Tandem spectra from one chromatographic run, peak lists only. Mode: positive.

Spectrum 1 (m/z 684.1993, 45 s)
25-100%:
359.0269, 355.0674, 341.0160, 285.0082, 225.0416, 221.0831, 149.0440
5-25%:
418.9920, 400.9828, 324.9856, 299.0598, 281.0498, 266.9970, 239.0933, 167.0548
0-5%:
429.0815, 268.9752, 223.0626

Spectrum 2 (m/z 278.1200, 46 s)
25-100%:
278.1159, 207.0241
5-25%:
234.0604, 233.0575, 218.0760, 208.0740, 205.0087
0-5%:
246.1013, 244.0842, 235.1057, 235.0552, 234.0932, 232.0448, 231.0424, 216.0796, 206.0784, 206.0292, 200.0292

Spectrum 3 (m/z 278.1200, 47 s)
25-100%:
234.0611, 206.9595
5-25%:
260.0640, 235.0559, 233.1772, 218.0616, 206.0069
0-5%:
261.1878, 250.1800, 243.1760, 237.2363, 236.0727, 232.1674, 207.7764, 203.1729, 192.1704, 191.1211, 164.1097

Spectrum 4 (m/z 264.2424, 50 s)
25-100%:
246.1687, 193.1112, 191.1477
5-25%:
247.1342, 235.1113, 223.0141, 222.1539, 221.1968, 220.1023, 193.8409, 179.2189
0-5%:
236.1897, 229.0792, 219.2259, 207.2469, 201.0428, 164.0656, 124.1094

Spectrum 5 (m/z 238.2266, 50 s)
25-100%:
238.2267
5-25%:
167.1535, 153.0266
0-5%:
229.9226, 214.9289, 214.8941, 196.0389, 196.0104, 193.1689, 181.0322, 171.0370, 116.9677

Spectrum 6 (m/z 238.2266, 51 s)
25-100%:
220.1790, 167.1986
5-25%:
221.2272, 209.9158, 198.0875, 197.0438, 196.0222, 195.0653, 194.0898, 193.1186, 182.1442, 178.2289, 166.1109, 151.9420, 124.0971
0-5%:
229.8189, 181.1726, 152.9497

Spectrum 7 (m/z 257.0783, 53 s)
25-100%:
257.0782, 187.0366
5-25%:
213.0757, 98.9750
0-5%:
240.0994, 233.9001, 229.9226, 228.0866, 228.0696, 223.0476, 216.0992, 200.0555, 197.0569, 195.0416, 185.0448, 172.0497, 169.0261, 154.0031

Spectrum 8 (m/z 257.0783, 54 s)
25-100%:
240.2359, 239.1552, 228.0852, 215.9319, 213.0706
5-25%:
238.0751, 236.0998, 229.0530, 227.1893, 225.1649, 214.0542, 212.0711, 211.1367, 200.0686, 186.0818, 184.9713, 175.0132, 173.2116

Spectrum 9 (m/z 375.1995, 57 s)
25-100%:
366.8826, 359.0700, 358.1017, 357.1012, 339.0071, 333.9901, 332.1705, 331.0854, 330.2019, 329.1756, 315.2575, 304.2188, 287.0907
5-25%:
318.2639, 312.3322, 301.3641, 272.0855, 221.2251

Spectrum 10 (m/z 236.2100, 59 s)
25-100%:
191.1089
5-25%:
219.1927, 218.1455, 194.9897, 193.2153, 192.1508, 179.1504, 165.1913, 151.0304
0-5%:
213.8539, 212.1931, 209.9811, 209.0394, 208.1038, 196.0291, 189.7783, 176.0815, 159.0901

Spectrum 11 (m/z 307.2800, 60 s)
25-100%:
289.2090, 264.2153, 263.1888, 262.0915, 247.1826, 236.1042, 153.1246
5-25%:
290.0568, 266.0558, 265.2583, 236.9772, 235.1955, 222.2362, 221.2226, 193.0752, 167.1846, 149.1025, 139.0457

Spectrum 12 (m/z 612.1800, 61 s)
25-100%:
357.0657, 356.0683, 355.0677, 285.0082
5-25%:
420.9902, 417.0309, 402.9813, 301.0576, 300.0618, 299.0597, 287.0053, 286.0078, 281.0493, 241.0913, 239.0934, 223.0793, 221.0832, 149.0439

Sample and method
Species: Mus musculus
Mass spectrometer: LTQ Orbitrap Velos
Study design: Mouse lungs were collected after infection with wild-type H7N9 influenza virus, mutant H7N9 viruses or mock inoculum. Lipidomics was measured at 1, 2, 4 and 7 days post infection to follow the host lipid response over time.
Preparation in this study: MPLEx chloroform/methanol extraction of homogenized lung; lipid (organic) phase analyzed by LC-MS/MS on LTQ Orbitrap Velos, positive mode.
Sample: time: 4 days; method: lipidomics LC-MS/MS positive mode, LTQ Orbitrap Velos; material: lung
Project: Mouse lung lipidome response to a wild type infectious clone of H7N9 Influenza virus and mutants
